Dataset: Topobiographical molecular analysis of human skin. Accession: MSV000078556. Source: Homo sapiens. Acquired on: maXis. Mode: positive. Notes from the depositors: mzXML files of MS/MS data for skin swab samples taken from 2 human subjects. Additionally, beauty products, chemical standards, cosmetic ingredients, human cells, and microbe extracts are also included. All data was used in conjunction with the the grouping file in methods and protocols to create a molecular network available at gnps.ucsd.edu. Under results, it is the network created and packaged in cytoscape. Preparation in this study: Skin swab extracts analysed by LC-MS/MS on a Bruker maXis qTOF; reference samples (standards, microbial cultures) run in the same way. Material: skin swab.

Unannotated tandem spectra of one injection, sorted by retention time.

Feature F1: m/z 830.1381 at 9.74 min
117.0909 <57>
173.1534 <100>
175.1315 <54>
231.1941 <89>
269.7156 <66>
289.2367 <87>
327.7558 <44>
385.7937 <48>
727.5133 <67>
728.0021 <66>

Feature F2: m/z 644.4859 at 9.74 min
115.1116 <32>
173.1519 <36>
269.7158 <34>
636.8215 <46>
637.1487 <60>
637.4840 <39>
638.4648 <36>
639.1267 <43>
642.4845 <100>
642.8264 <77>

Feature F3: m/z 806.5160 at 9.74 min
722.5463 <23>
723.0530 <30>
725.0268 <49>
725.5276 <32>
726.0364 <15>
727.5048 <100>
728.0106 <99>
728.5093 <20>
729.0146 <17>
804.5693 <20>

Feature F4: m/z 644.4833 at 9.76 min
117.0890 <25>
173.1513 <26>
637.1472 <54>
637.4792 <50>
638.4656 <43>
638.7969 <26>
639.1337 <21>
642.4896 <94>
642.8248 <100>
644.4785 <79>

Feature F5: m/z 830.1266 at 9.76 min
117.0895 <30>
173.1526 <54>
175.1319 <18>
231.1958 <41>
233.1761 <18>
472.8735 <19>
473.3697 <22>
727.5041 <47>
728.0132 <29>
830.1194 <100>

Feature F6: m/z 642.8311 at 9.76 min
233.1760 <47>
269.7213 <51>
298.7333 <45>
301.2177 <59>
636.8123 <100>
637.1599 <75>
637.4814 <49>
638.4630 <54>
638.8102 <90>
640.4449 <54>

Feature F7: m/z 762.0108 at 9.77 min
726.0784 <13>
727.5086 <100>
728.0063 <92>
728.5119 <41>
729.0134 <26>
729.5072 <9>
758.5775 <12>
759.2382 <10>
759.5853 <13>
762.0063 <16>

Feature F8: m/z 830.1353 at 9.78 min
115.1107 <15>
117.0926 <20>
173.1515 <33>
231.1952 <34>
233.1733 <18>
269.7220 <15>
289.2344 <14>
727.5034 <15>
728.0135 <14>
830.1234 <100>

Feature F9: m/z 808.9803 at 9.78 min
231.1933 <17>
284.8129 <13>
725.0261 <40>
725.5352 <28>
726.5333 <13>
727.0349 <15>
727.5063 <100>
728.0101 <78>
728.5117 <57>
729.0135 <24>

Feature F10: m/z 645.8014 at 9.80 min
117.0893 <14>
173.1545 <22>
637.1439 <18>
637.4866 <29>
637.8112 <15>
642.4882 <49>
642.8248 <38>
643.1583 <27>
644.1397 <100>
645.7926 <30>

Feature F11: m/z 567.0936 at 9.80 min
115.1106 <43>
173.1508 <69>
269.7188 <40>
330.2338 <40>
559.4208 <35>
559.7612 <75>
561.0718 <100>
561.4095 <40>
561.7539 <42>
562.7213 <35>

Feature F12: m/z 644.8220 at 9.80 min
117.0901 <30>
173.1525 <29>
636.8120 <28>
637.1477 <40>
637.4802 <29>
638.4644 <40>
638.7945 <28>
642.4907 <70>
642.8234 <100>
643.1638 <45>
